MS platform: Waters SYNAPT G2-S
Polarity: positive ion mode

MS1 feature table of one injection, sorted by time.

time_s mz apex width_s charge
116 269.149 6.7e3 34 -
116 222.113 5.7e3 21 -
116 178.123 5.7e3 26 -
116 370.185 5.6e3 26 -
116 133.076 5.5e3 16 -
116 225.124 5.5e3 67 -
116 164.071 5.5e3 42 -
116 353.086 5.4e3 29 -
120 190.050 1.8e5 21 -
120 316.175 9.9e4 26 -
120 162.055 7.2e4 17 -
120 385.146 7.0e4 26 1
120 172.039 3.4e4 12 -
120 281.149 2.6e4 17 -
120 205.097 2.6e4 16 -
120 304.150 2.2e4 21 -
120 213.124 2.0e4 16 -
120 235.108 1.9e4 17 -
120 344.207 1.7e4 17 -
120 170.060 1.7e4 29 -
120 153.055 1.3e4 29 -
120 323.121 1.0e4 21 -
120 326.160 1.0e4 21 -
120 267.134 9.3e3 21 -
120 295.165 8.3e3 21 -
120 134.061 7.9e3 26 -
120 125.060 7.8e3 29 -
120 176.071 7.8e3 21 -
120 300.180 7.7e3 30 -
120 208.097 7.3e3 34 -
120 178.087 7.3e3 26 -
120 183.113 6.6e3 29 -
120 211.108 6.5e3 38 -
120 132.081 6.4e3 21 -
120 251.102 6.1e3 34 -
120 238.107 5.8e3 33 -
124 211.058 4.5e5 12 -
124 317.120 4.3e4 16 -
124 302.196 3.6e4 21 1
124 185.081 3.4e4 21 -
124 288.180 2.2e4 21 -
124 134.097 2.0e4 30 -
124 261.124 1.1e4 16 -
124 234.113 1.1e4 16 -
124 338.087 9.9e3 21 -
124 427.157 9.8e3 37 -
124 387.159 9.6e3 21 -
124 403.156 9.3e3 16 -
124 327.141 9.3e3 16 -
124 165.055 9.2e3 38 -
124 169.134 8.2e3 25 -
124 425.105 7.1e3 25 -
124 227.126 6.6e3 62 -
124 127.040 6.4e3 16 -
124 252.086 6.2e3 29 -
124 195.065 6.1e3 34 -
124 210.113 6.0e3 29 -
124 236.092 5.3e3 43 -
124 236.128 5.3e3 25 -
129 188.071 3.3e5 26 -
129 146.061 1.6e5 26 -
129 144.081 9.9e4 17 -
129 360.201 3.3e4 26 -
129 197.129 2.7e4 17 -
129 225.074 2.0e4 17 -
129 154.087 1.1e4 17 -
129 263.102 1.0e4 34 -
129 192.066 8.9e3 21 -
129 115.055 6.9e3 21 -
132 340.176 1.0e5 21 -
132 179.071 5.7e4 17 -
132 147.045 5.1e4 17 -
132 137.060 4.0e4 14 -
132 395.094 3.8e4 30 1
132 276.084 2.0e4 26 -
132 401.141 1.8e4 17 -
132 119.050 1.7e4 22 -
132 263.139 1.5e4 21 -
132 439.157 1.4e4 26 1
132 219.063 1.3e4 22 -
132 152.071 1.2e4 21 -
132 254.102 9.9e3 21 -
132 203.082 9.1e3 14 -
132 209.116 8.5e3 30 -
132 393.079 8.0e3 26 -
132 379.100 7.4e3 33 -
132 311.121 6.8e3 25 -
132 255.102 5.9e3 12 -
137 130.051 2.0e6 14 -
137 265.118 1.2e6 14 -
137 248.092 3.3e5 14 -
137 136.076 2.9e5 14 -
137 129.067 2.6e5 14 -
137 247.108 2.0e5 14 -
137 147.077 1.3e5 17 1
137 219.113 5.8e4 17 -
137 220.097 4.5e4 14 -
137 270.074 2.7e4 17 -
137 289.106 1.7e4 14 -
137 202.087 7.6e3 21 -
141 177.055 3.0e5 17 -
141 118.066 2.4e5 17 1
141 145.029 1.6e5 17 -
141 274.069 9.7e4 12 -
141 279.134 3.7e4 24 -
141 149.060 2.5e4 17 -
141 237.124 2.3e4 29 -
141 251.139 2.2e4 33 -
141 243.134 1.6e4 21 -
141 425.177 1.4e4 33 -
141 393.115 1.3e4 29 -
141 123.045 1.3e4 17 -
141 397.110 8.7e3 38 -
141 311.146 6.3e3 38 -
141 214.087 5.4e3 29 -
146 130.066 2.5e5 16 1
146 292.157 1.9e5 12 -
146 158.061 4.7e4 21 -
146 326.195 2.1e4 16 -
146 229.105 1.2e4 29 -
146 309.084 8.8e3 16 -
146 196.095 8.5e3 21 -
146 306.135 7.7e3 21 -
146 339.105 6.6e3 17 -
146 278.141 5.3e3 33 -
150 283.116 1.7e5 17 -
150 480.186 6.3e4 34 -
150 280.121 2.2e4 12 -
150 316.212 2.0e4 17 -
150 350.087 1.4e4 21 -
150 262.110 1.2e4 12 -
150 346.223 1.1e4 17 -
150 423.161 1.1e4 26 1
150 391.100 1.0e4 34 -
150 309.131 9.2e3 24 -
150 263.091 7.7e3 17 -
150 304.117 7.2e3 29 -
150 233.083 6.3e3 21 -
150 207.065 5.8e3 26 -
150 441.172 5.5e3 42 -
153 239.089 9.1e4 16 1
153 411.162 5.9e4 21 -
153 302.196 5.9e4 16 1
153 146.061 3.6e4 16 -
153 381.116 2.9e4 16 -
153 267.121 2.5e4 34 -
153 269.136 1.4e4 16 -
153 235.132 1.2e4 16 -
153 367.136 9.5e3 16 -
153 205.085 9.1e3 21 -
153 249.111 5.4e3 46 -
158 369.152 6.6e4 17 -
158 225.110 5.1e4 26 -
158 606.181 3.7e4 16 -
158 677.130 2.3e4 12 -
158 208.096 2.0e4 17 -
158 265.105 1.3e4 17 -
158 180.102 6.4e3 17 -
158 306.170 5.3e3 21 -
162 374.084 1.0e5 13 -
162 130.066 7.7e4 17 -
162 211.145 5.1e4 22 -
162 235.169 5.1e4 21 -
162 199.021 3.8e4 17 -
162 297.144 3.7e4 22 -
162 176.071 3.6e4 17 -
162 177.128 1.7e4 17 -
162 239.139 1.4e4 33 -
162 266.102 1.2e4 25 -
162 238.107 5.8e3 17 -
162 119.086 5.7e3 45 -
166 232.986 4.3e4 17 -
166 237.074 4.1e4 12 -
166 451.193 2.3e4 12 -
166 109.065 1.2e4 20 -
166 206.080 1.2e4 17 -
166 226.969 1.1e4 17 -
170 285.185 9.1e4 25 -
170 344.207 2.3e4 17 1
170 229.122 7.7e3 34 -
170 151.076 6.8e3 29 -
170 193.086 5.9e3 17 -
175 294.170 7.2e4 20 -
175 279.131 4.9e4 16 -
175 137.060 2.1e4 16 -
175 303.086 1.9e4 33 -
175 166.086 9.4e3 16 -
175 240.124 8.6e3 16 -
175 479.117 6.7e3 46 -
175 407.094 6.6e3 20 -
175 307.116 5.8e3 20 -
175 427.193 5.4e3 20 -
178 239.089 6.4e4 20 -
178 208.095 5.9e4 20 -
178 399.125 3.0e4 17 1
178 223.095 1.8e4 20 -
178 316.211 1.2e4 24 -
178 227.126 1.1e4 17 -
178 298.165 8.1e3 17 -
178 425.141 7.3e3 25 -
178 471.219 6.9e3 20 -
178 207.065 5.4e3 17 -
182 451.193 2.2e4 16 1
182 217.159 1.9e4 29 -
182 235.169 1.5e4 16 -
182 383.131 1.5e4 45 -
182 265.105 1.3e4 20 -
182 287.100 1.2e4 25 1
182 120.081 1.1e4 16 -
182 467.152 1.0e4 16 -
182 209.080 7.9e3 20 -
182 325.162 7.6e3 20 -
182 207.100 7.5e3 45 -
182 264.121 6.8e3 32 -
182 302.141 6.4e3 12 -
182 427.156 6.4e3 34 1
182 453.208 5.6e3 49 -
187 225.110 2.2e4 17 -
187 328.212 1.8e4 54 1
187 230.079 1.7e4 16 -
187 323.157 9.3e3 25 1
187 445.168 9.1e3 25 -
187 209.116 8.5e3 29 -
187 243.120 5.8e3 17 -
187 263.089 5.5e3 20 -
187 265.144 5.3e3 29 -
190 191.071 1.7e5 20 -
190 272.186 7.0e4 32 -
190 330.227 4.9e4 17 1
190 311.146 3.7e4 17 -
190 291.131 2.0e4 13 -
190 267.121 2.0e4 17 -
190 463.157 2.0e4 17 1
190 163.076 1.6e4 17 -
190 235.058 1.3e4 20 -
190 843.374 1.2e4 12 -
190 407.131 1.2e4 17 1
190 346.222 9.5e3 24 1
190 269.150 9.0e3 17 -
190 260.090 8.7e3 22 -
190 374.254 7.1e3 29 -
190 287.125 5.8e3 17 -
190 286.108 5.6e3 25 -
195 284.186 2.6e4 17 -
195 483.146 1.7e4 22 -
195 843.623 1.3e4 17 -
195 309.131 8.9e3 34 -
195 326.196 6.9e3 25 -
195 674.900 6.8e3 17 -
195 188.071 6.4e3 25 -
199 473.199 1.6e4 17 1
199 385.146 1.4e4 62 1
199 698.105 1.3e4 12 -
199 698.305 1.2e4 12 -
199 387.162 1.1e4 17 -
199 697.706 6.8e3 12 -
204 134.097 4.3e4 15 -
204 186.092 2.3e4 12 -
204 197.129 1.6e4 24 -
204 269.136 1.1e4 17 -
204 337.162 8.0e3 24 -
204 449.178 6.5e3 15 -
207 450.175 6.1e4 24 -
207 332.243 3.0e4 15 -
207 203.071 2.8e4 17 -
207 221.079 2.8e4 12 -
207 462.232 1.8e4 15 1
207 181.086 1.5e4 20 -
207 239.126 1.0e4 20 -
207 135.081 7.8e3 17 -
207 237.044 6.5e3 20 -
207 423.126 6.0e3 17 -
211 345.152 4.1e4 15 1
211 411.199 7.8e3 15 -
211 305.136 7.1e3 29 -
211 367.136 6.6e3 15 -
211 337.089 5.3e3 41 -
216 349.089 4.3e4 25 -
216 267.121 3.6e4 13 1
216 115.055 1.6e4 17 -
216 302.196 1.5e4 13 -
216 358.222 1.4e4 29 -
216 328.212 1.4e4 17 -
216 274.201 8.1e3 24 -
216 199.022 7.5e3 42 -
216 354.190 7.3e3 29 -
219 483.146 3.3e4 20 1
219 407.167 1.5e4 17 1
219 326.196 1.4e4 17 1
219 307.115 5.7e3 20 -
219 231.136 5.5e3 17 -
224 383.131 2.2e5 17 1
224 130.066 2.6e4 17 -
224 269.090 2.3e4 17 -
224 207.100 2.1e4 17 -
224 379.100 1.4e4 17 -
224 387.162 6.9e3 17 -
224 167.107 5.7e3 29 -
228 131.050 9.1e4 17 -
228 449.141 6.2e4 13 -
228 481.130 1.1e4 17 1
228 233.117 6.9e3 20 -
228 118.066 6.1e3 17 -
232 273.076 2.2e5 20 1
232 471.089 7.9e4 15 -
232 153.019 1.3e4 20 -
232 425.178 1.0e4 20 -
232 450.176 8.4e3 15 -
236 251.126 8.0e3 91 1
236 425.143 6.7e3 20 1
236 431.096 5.6e3 15 -
239 269.136 9.5e3 20 -
244 265.105 1.0e4 32 1
244 451.193 7.2e3 17 -
248 509.162 1.2e5 22 1
248 239.139 7.1e4 17 -
248 197.081 4.9e4 20 1
248 333.131 1.8e4 22 -
248 303.086 1.3e4 17 -
248 227.059 1.2e4 13 -
248 211.094 1.1e4 13 -
248 525.130 6.7e3 20 -
248 364.060 6.4e3 25 -
248 233.076 6.2e3 25 -
253 306.137 3.1e4 17 -
253 409.147 7.2e3 17 1
256 369.152 2.1e6 12 1
256 311.149 1.4e5 12 1
256 265.143 3.8e4 12 -
256 135.117 3.7e4 12 -
256 193.121 3.0e4 17 -
256 107.086 2.3e4 17 -
256 247.133 1.9e4 17 -
256 283.153 1.5e4 20 -
256 275.128 1.4e4 17 -
256 391.134 1.3e4 12 -
256 337.162 9.1e3 17 -
256 249.148 8.0e3 25 -
256 303.195 7.7e3 29 -
256 231.138 7.6e3 17 -
256 519.219 6.6e3 29 -
256 105.071 6.4e3 17 -
256 285.185 5.5e3 29 -
256 118.066 5.3e3 17 -
261 293.147 7.8e5 12 1
261 271.165 2.9e5 16 -
261 429.173 1.7e5 12 -
261 130.066 9.6e4 16 -
261 130.050 5.4e4 16 -
261 254.139 3.7e4 12 -
261 125.097 2.8e4 16 -
261 147.077 2.7e4 16 -
261 129.067 2.7e4 16 -
261 355.172 1.3e4 24 -
261 203.109 1.1e4 12 -
261 315.129 1.1e4 16 -
261 267.120 1.0e4 20 -
261 445.141 7.0e3 20 -
261 149.133 5.5e3 20 -
261 290.139 5.3e3 24 -
265 330.227 3.1e4 12 -
265 286.201 9.5e3 17 -
265 409.183 7.7e3 17 -
268 203.070 1.2e4 12 -
268 301.162 8.6e3 20 -
273 369.152 1.2e6 17 1
273 303.132 2.1e5 17 -
273 311.149 5.3e4 17 1
273 293.138 3.1e4 13 -
273 253.155 2.6e4 29 -
273 193.062 2.4e4 25 -
273 385.123 2.3e4 25 -
273 193.121 2.3e4 17 -
273 135.117 2.2e4 17 -
273 391.133 1.9e4 17 -
273 265.143 1.7e4 17 -
273 153.128 1.4e4 25 -
273 107.086 1.4e4 17 -
273 184.057 1.2e4 25 -
273 247.133 1.1e4 17 -
273 275.127 9.7e3 17 -
273 147.117 9.6e3 12 -
273 400.082 9.3e3 17 -
273 283.154 9.1e3 29 -
273 328.211 8.5e3 15 -
273 450.175 7.7e3 12 -
273 165.128 6.4e3 15 -
273 175.112 6.1e3 12 -
281 330.228 4.5e5 13 1
281 285.185 4.2e4 17 -
281 479.118 3.3e4 33 -
281 291.120 8.6e3 25 -
281 253.142 8.2e3 40 -
281 411.162 7.3e3 17 1
290 276.160 1.5e4 20 -
290 453.195 6.4e3 32 1
290 193.121 6.3e3 15 -
293 333.131 1.0e4 24 -
297 303.087 9.1e5 15 1
297 286.202 8.7e5 12 1
